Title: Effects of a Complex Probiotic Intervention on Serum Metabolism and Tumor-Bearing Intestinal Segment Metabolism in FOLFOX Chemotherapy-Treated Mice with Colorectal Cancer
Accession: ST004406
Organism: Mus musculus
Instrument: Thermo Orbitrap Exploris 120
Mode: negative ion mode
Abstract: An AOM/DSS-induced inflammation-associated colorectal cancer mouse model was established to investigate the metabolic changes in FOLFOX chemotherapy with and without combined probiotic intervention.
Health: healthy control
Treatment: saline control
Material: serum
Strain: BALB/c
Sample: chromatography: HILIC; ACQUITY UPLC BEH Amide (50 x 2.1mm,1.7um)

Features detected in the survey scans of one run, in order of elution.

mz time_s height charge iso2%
837.258 100 1.2e5 - -
943.510 100 7.3e5 - -
1106.514 100 2.0e5 - -
1076.018 100 1.5e5 - -
931.507 100 1.0e5 - -
786.498 100 9.8e4 - -
222.026 101 7.0e5 - -
838.503 101 4.2e5 - -
948.003 101 3.1e5 - -
1054.676 101 2.8e5 - -
906.253 101 1.5e5 - -
172.097 102 1.9e6 - -
202.108 102 8.4e5 - -
162.022 102 7.4e5 - -
81.948 102 7.2e5 - -
70.946 102 6.4e5 - -
1054.009 102 5.5e5 - -
1033.014 102 3.2e5 - -
315.208 102 2.3e5 - -
1080.011 102 2.1e5 - -
128.035 102 1.9e6 - -
514.283 102 1.9e6 1 -
361.201 102 1.7e6 1 -
259.012 102 1.6e6 - -
655.423 102 1.4e6 1 -
221.029 102 1.3e6 - -
579.388 102 1.0e6 - -
303.011 102 8.3e5 - -
273.170 102 8.1e5 - -
186.076 102 6.9e5 - -
85.063 102 5.8e5 - -
144.045 102 5.5e5 - -
71.014 102 5.1e5 - -
443.256 102 4.2e5 - -
116.035 102 3.2e5 - -
105.019 102 2.6e5 - -
159.029 102 2.3e5 - -
397.177 102 1.7e5 - -
309.146 102 1.7e5 - -
883.529 103 1.9e6 1 -
108.902 103 1.6e6 - -
215.032 103 1.5e6 - -
761.536 103 1.4e6 - -
779.580 103 1.3e6 1 35
790.569 103 1.1e6 - -
817.597 103 1.0e6 1 -
191.019 103 1.0e6 - -
789.566 103 9.9e5 - -
136.891 103 9.6e5 - -
311.222 103 9.0e5 - -
749.534 103 8.9e5 - -
777.565 103 8.3e5 - -
715.572 103 7.5e5 - -
332.076 103 7.5e5 - -
165.837 103 7.4e5 - -
778.569 103 7.1e5 - -
839.497 103 6.9e5 1 72
820.556 103 6.9e5 - -
296.099 103 6.8e5 - -
825.522 103 6.4e5 - -
163.840 103 6.2e5 - -
805.602 103 6.1e5 1 -
809.451 103 6.0e5 - -
287.089 103 6.0e5 - -
823.625 103 5.6e5 - -
230.024 103 5.4e5 - -
165.019 103 5.1e5 - -
85.175 103 4.7e5 - -
231.027 103 4.7e5 - -
794.533 103 4.6e5 - -
84.839 103 4.6e5 - -
217.029 103 4.1e5 - -
807.612 103 4.1e5 1 -
157.061 103 4.1e5 - -
473.144 103 3.6e5 - -
137.986 103 3.5e5 - -
309.206 103 3.5e5 - -
119.034 103 3.4e5 - -
74.024 103 3.4e5 - -
197.021 103 3.0e5 - -
831.613 103 2.9e5 - -
852.537 103 2.7e5 - -
875.668 103 2.7e5 - -
317.224 103 2.6e5 - -
115.003 103 2.4e5 - -
365.088 103 2.2e5 - -
147.066 103 2.2e5 - -
285.206 104 1.7e6 1 -
688.543 104 1.6e6 1 -
228.027 104 1.6e6 - -
617.270 104 1.3e6 - -
373.149 104 1.1e6 - -
82.282 104 8.5e5 - -
81.725 104 8.4e5 - -
823.522 104 7.7e5 - -
227.043 104 7.5e5 - -
298.069 104 7.3e5 - -
279.134 104 6.9e5 - -
119.946 104 6.5e5 - -
200.032 104 5.4e5 - -
838.482 104 5.1e5 - -
226.011 104 4.4e5 - -
283.067 104 4.2e5 - -
81.836 104 3.3e5 - -
226.056 104 3.3e5 - -
593.272 104 2.9e5 - -
323.222 104 2.8e5 - -
163.039 104 2.7e5 - -
687.504 104 2.6e5 - -
855.499 104 2.5e5 - -
145.050 104 2.5e5 - -
815.626 104 2.4e5 - -
229.040 104 2.4e5 - -
337.118 104 1.9e5 - -
215.020 104 1.9e5 - -
211.001 104 1.8e5 - -
175.024 104 1.8e5 - -
163.061 104 1.2e6 - -
112.985 104 1.1e6 - -
293.175 104 1.0e6 - -
822.510 104 6.3e5 - -
122.975 104 6.3e5 - -
84.951 104 5.8e5 - -
240.035 104 5.5e5 - -
283.986 104 5.2e5 - -
275.103 104 4.6e5 - -
861.547 104 4.4e5 - -
869.671 104 4.3e5 1 -
781.479 104 3.0e5 - -
335.100 104 2.9e5 - -
884.621 104 2.9e5 - -
251.095 104 2.7e5 - -
329.151 104 2.5e5 - -
112.015 104 2.4e5 - -
142.050 104 2.2e5 - -
794.480 104 2.1e5 - -
154.036 104 2.1e5 - -
365.268 104 1.9e5 - -
440.177 104 1.9e5 - -
80.503 104 1.8e5 - -
762.539 105 1.9e6 - -
871.687 105 1.3e6 1 16
775.593 105 1.1e6 1 -
253.216 105 5.2e5 - -
605.298 105 5.2e5 - -
80.391 105 4.2e5 - -
520.245 105 3.1e5 - -
923.591 105 3.0e5 - -
783.477 105 2.7e5 - -
542.336 105 2.4e5 - -
187.018 105 1.9e5 - -
538.292 105 1.7e5 - -
337.237 105 1.4e5 - -
750.538 105 1.4e6 - -
214.027 105 1.1e6 - -
415.159 105 9.8e5 - -
134.061 105 9.3e5 - -
819.538 105 7.4e5 1 -
577.299 105 4.2e5 - -
744.563 105 3.4e5 - -
580.864 105 2.7e5 - -
237.061 105 2.4e5 - -
192.958 105 2.3e5 - -
520.376 105 2.0e5 - -
773.578 105 1.9e5 - -
820.496 105 1.6e5 - -
429.239 105 1.5e5 - -
180.033 106 2.0e6 - -
182.075 106 1.6e6 - -
84.732 106 1.4e6 - -
572.347 106 1.1e6 1 -
219.058 106 1.0e6 - -
188.092 106 8.9e5 - -
116.928 106 8.4e5 - -
129.055 106 6.2e5 - -
685.525 106 5.9e5 1 -
139.092 106 5.6e5 - -
303.144 106 5.5e5 - -
221.055 106 4.5e5 - -
673.527 106 4.3e5 1 -
618.275 106 3.9e5 - -
84.396 106 3.9e5 - -
835.513 106 3.5e5 - -
84.843 106 3.4e5 - -
566.381 106 3.0e5 - -
134.865 106 2.9e5 - -
187.037 106 2.0e5 - -
311.167 106 1.8e5 - -
872.642 106 1.6e5 - -
176.038 107 1.7e6 - -
181.086 107 1.1e6 - -
843.580 107 9.6e5 1 -
184.097 107 9.3e5 - -
189.058 107 9.1e5 - -
701.412 107 5.3e5 - -
99.008 107 4.5e5 - -
936.594 107 4.3e5 1 -
83.063 107 3.4e5 - -
859.555 107 2.8e5 1 -
121.029 107 2.6e5 - -
